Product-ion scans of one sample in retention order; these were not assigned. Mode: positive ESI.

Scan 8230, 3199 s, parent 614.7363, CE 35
strong (>30%): 365.7383 596.9965
medium (5-30%): 207.0918 595.8798

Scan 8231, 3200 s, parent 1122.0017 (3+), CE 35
strong (>30%): 1980.4645 1985.4943
medium (5-30%): 990.1121 1795.3903 1874.4955 1890.8412 1913.2732 1958.9008 1963.2766 1964.4672 1983.7726 1986.7366 1994.1832 1995.0887 1997.3431
weak (<5%): 778.1808 877.8478 878.5104 890.0459 1906.3591 1934.6736 1946.1334 1949.0028 1951.2755 1972.9138 1973.9952 1976.0685 1982.5687 1998.8146 1999.9080

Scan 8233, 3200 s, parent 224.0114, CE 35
strong (>30%): 182.9486 207.2094
medium (5-30%): 200.9089 206.2257

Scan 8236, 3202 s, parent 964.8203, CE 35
strong (>30%): 753.9905 891.0461 936.7896 938.3142

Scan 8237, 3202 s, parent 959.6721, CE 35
strong (>30%): 760.3976 913.8795 942.0671
medium (5-30%): 673.2807

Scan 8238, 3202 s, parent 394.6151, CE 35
strong (>30%): 331.2207 377.1879
medium (5-30%): 111.0262 155.1229 162.9586 170.9287 212.8636 293.1720 296.2587 298.1516 323.2039 341.3464 353.0180 375.2420 376.0777 378.4396

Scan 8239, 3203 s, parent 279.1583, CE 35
strong (>30%): 204.8343
medium (5-30%): 149.0197 218.9645 251.3154 261.1675
weak (<5%): 167.0767 220.9744 223.0526 237.8235 262.0257

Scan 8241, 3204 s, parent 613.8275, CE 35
strong (>30%): 202.9993 445.3377 564.9384 580.3642 585.4199 586.7927 592.1898 605.6665
medium (5-30%): 227.8876 279.3029 503.9489 554.1952 559.9568 566.9435 578.5161 596.0754

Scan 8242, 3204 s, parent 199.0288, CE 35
strong (>30%): 157.9505
medium (5-30%): 83.0552 86.1077 93.0447 96.8747 114.0395 121.1416 133.1334 139.0191 163.0721
weak (<5%): 122.1360 139.9940 176.0332 187.2048

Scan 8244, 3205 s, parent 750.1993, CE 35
strong (>30%): 455.9845 732.1464

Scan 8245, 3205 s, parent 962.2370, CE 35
strong (>30%): 869.9533

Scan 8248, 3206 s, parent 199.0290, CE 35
strong (>30%): 157.9257 181.0038
medium (5-30%): 67.0436 82.9646 96.8900 99.0751 106.9952 107.8820 110.9487 120.9726 123.1510 135.1546 162.9329 175.7918
weak (<5%): 76.8871 84.9877 96.1052 101.9014 114.1357 129.1106 152.9757

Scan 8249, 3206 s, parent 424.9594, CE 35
strong (>30%): 171.0358 339.3662 378.4216 406.4384 407.2809
medium (5-30%): 145.1789 155.0452 171.8601 254.2725 267.2624 281.2609 325.2314 327.2914 337.3128 340.0758 370.2649 382.1994 389.4455 397.1712 422.8422

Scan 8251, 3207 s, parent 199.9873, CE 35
strong (>30%): 158.8831
medium (5-30%): 182.0841
weak (<5%): 135.8701

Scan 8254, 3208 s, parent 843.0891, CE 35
strong (>30%): 510.9354 825.6021

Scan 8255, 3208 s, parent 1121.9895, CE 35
strong (>30%): 890.0088 990.1648
medium (5-30%): 666.2290 667.0731 766.1492 778.1094 878.1288 879.4170 991.1206
weak (<5%): 554.0125 655.2280 746.0123 759.1297 779.1743 790.2666 880.1353 891.3231

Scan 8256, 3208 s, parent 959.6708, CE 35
strong (>30%): 411.7171 852.2651

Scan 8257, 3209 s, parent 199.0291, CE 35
strong (>30%): 157.8897 181.0681
medium (5-30%): 78.9317 80.9795 82.9485 85.9692 93.0674 95.0767 97.0508 100.0533 106.9546 110.0269 110.9635 121.0465 125.0582 135.0268 156.1663 162.9489
weak (<5%): 66.9120 72.0238 84.9246 96.0309 121.8804 139.0940 141.1571 169.1484

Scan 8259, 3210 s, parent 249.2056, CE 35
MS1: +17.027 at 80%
strong (>30%): 172.9867
medium (5-30%): 174.7964 207.1375 231.0044
weak (<5%): 212.9906

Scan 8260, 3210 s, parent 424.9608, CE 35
strong (>30%): 135.8869 156.8734 162.0783 252.7315 383.1415 407.3394 409.9466 414.9976

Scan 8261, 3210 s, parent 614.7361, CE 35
strong (>30%): 578.7476

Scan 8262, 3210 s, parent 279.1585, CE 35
strong (>30%): 148.9554 204.8518
medium (5-30%): 159.2049 166.9492 235.1482 237.2534 238.0842 247.9269 251.8406 261.3193
weak (<5%): 85.9573 135.0211 203.1091

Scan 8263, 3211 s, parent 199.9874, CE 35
strong (>30%): 158.8965
medium (5-30%): 112.0786 164.2084
weak (<5%): 110.9762 182.1465 183.0904

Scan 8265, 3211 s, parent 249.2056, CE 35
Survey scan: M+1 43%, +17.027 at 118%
strong (>30%): 172.8988
medium (5-30%): 114.9323 174.9794 230.9876
weak (<5%): 100.9755 116.8542 132.9959 202.9257

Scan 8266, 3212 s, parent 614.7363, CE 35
strong (>30%): 475.0792 483.3710 571.1140 572.4609 586.7404 597.0992
medium (5-30%): 344.3200

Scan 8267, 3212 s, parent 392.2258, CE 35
strong (>30%): 148.9913 149.9844
medium (5-30%): 155.9229 171.0800 226.9597 261.2615 279.3118 280.1885 287.3604 349.1290 356.1297 356.9950 375.1917

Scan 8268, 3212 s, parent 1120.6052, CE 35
strong (>30%): 355.2572 857.6456 990.3857
medium (5-30%): 890.1282 907.3273 1102.0842

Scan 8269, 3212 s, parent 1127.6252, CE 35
strong (>30%): 575.9607 826.9364 1029.9172

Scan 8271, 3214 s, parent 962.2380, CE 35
strong (>30%): 798.9829
medium (5-30%): 741.3271 905.9265 957.7758

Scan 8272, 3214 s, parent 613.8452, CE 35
strong (>30%): 570.8945 586.4927 596.0406
medium (5-30%): 357.0636 413.4333 459.3743 497.1817 513.7087 523.9148 553.3102 568.1322 572.1124 572.9379 578.3549 595.1080

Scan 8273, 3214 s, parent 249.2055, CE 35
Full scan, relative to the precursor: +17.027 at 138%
strong (>30%): 172.9420
medium (5-30%): 117.0443 175.0384 231.0985
weak (<5%): 100.8968 177.0891 185.2062 240.2748

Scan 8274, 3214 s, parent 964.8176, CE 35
strong (>30%): 901.1132 917.9318 923.3043 930.0234

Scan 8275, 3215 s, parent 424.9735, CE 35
strong (>30%): 406.0217 407.0015
medium (5-30%): 155.0869 267.0903 277.3389 282.0463 317.0712 325.1671 336.2657 366.0872 367.2317 379.2349 383.8337 390.0300 396.8239 407.6895 409.3720 411.2283 416.1889
weak (<5%): 171.0889 253.2623 273.1249 331.2954 351.1995 369.8458 378.1018 382.9916 388.9895

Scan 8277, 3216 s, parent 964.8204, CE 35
strong (>30%): 727.1530 779.6922 878.1630 936.4986 946.7621 951.3526

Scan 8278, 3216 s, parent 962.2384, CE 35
strong (>30%): 944.8689
medium (5-30%): 376.7644 817.3045 921.6075

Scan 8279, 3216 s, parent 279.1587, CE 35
strong (>30%): 148.9036 166.9753 193.1809 261.0556
medium (5-30%): 124.0343 124.8706 197.1532 203.2214 207.2664 221.0714 223.1837 237.0845 238.1174 239.0535 251.1652 269.2332
weak (<5%): 123.0855

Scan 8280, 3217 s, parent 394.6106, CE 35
strong (>30%): 351.1494 359.0839 377.1660
medium (5-30%): 166.8684 185.2370 205.1121 209.2577 224.8245 263.2342 283.7263 293.2322 307.2779 308.7870 323.1622 323.8383 327.1988 331.1337 337.3482 345.1823 349.1309 349.8767 353.0894
weak (<5%): 151.1155 328.3065 335.2537 386.1828

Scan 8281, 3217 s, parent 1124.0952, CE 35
strong (>30%): 892.2357 990.3082 998.9196
medium (5-30%): 667.0377 1110.1224

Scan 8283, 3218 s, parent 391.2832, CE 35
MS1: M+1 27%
strong (>30%): 149.0564 167.0988 261.2113 280.1268
medium (5-30%): 150.1177 150.9451 165.0706 166.0218 235.2330 262.0327 278.9511 309.3209 343.3384 347.9083 374.0580 375.1233
weak (<5%): 139.1221 180.9700 184.1225 207.2000 236.0959 239.1654 356.7934

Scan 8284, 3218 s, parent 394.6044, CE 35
strong (>30%): 335.2909 341.3626 358.9399 377.2732
medium (5-30%): 141.0456 251.1070 295.2986 307.0443 323.3317 334.1619

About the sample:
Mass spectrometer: LTQ-FT (Thermo Fisher Scientific)
Sample: a blank or control run
Title: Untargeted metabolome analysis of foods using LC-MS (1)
